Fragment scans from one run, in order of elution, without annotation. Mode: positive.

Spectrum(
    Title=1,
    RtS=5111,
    data={
    1083.60: 1000
}
)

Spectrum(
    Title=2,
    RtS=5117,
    data={
    667.10: 1000,
    1029.40: 1000
}
)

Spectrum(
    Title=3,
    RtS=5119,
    data={
    1009.90: 1000,
    1125.80: 500
}
)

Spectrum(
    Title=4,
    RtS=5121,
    data={
    624.80: 1000
}
)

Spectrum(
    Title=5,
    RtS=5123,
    data={
    1067.50: 1000
}
)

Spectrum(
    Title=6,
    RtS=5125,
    data={
    951.90: 1000,
    1001.30: 1000
}
)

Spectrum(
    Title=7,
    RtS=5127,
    data={
    1054.20: 1000
}
)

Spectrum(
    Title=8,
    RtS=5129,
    data={
    781.70: 1000,
    1024.40: 1000,
    1024.60: 1000,
    1057.40: 1000,
    1081.30: 1000
}
)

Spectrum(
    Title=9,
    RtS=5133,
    data={
    1002.00: 1000,
    1024.50: 1000,
    1077.60: 1000
}
)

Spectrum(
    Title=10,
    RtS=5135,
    data={
    639.00: 500,
    997.70: 500,
    1024.70: 500,
    1040.50: 1000,
    1053.40: 500
}
)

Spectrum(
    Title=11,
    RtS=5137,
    data={
    1025.20: 1000,
    1049.60: 500,
    1054.50: 500
}
)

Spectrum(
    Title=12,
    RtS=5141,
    data={
    1024.40: 1000,
    1050.70: 1000
}
)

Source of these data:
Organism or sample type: Homo sapiens
MS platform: ABI Sciex 4000 QTrap
Preparation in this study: Bligh and Dyer lipid extraction from 50 µg cell protein with PC and PE internal standards; reversed-phase C18 ( Acquity BEH) LC on ABI Sciex 4000 QTrap with neutral loss, precursor ion scan and MRM.
Run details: method: reversed phase, PC detection; material: cultured human fibroblasts; chromatography: Reversed phase; Aquity BEH C18 (150 × 1.0 mm, 1.7 μm)
Data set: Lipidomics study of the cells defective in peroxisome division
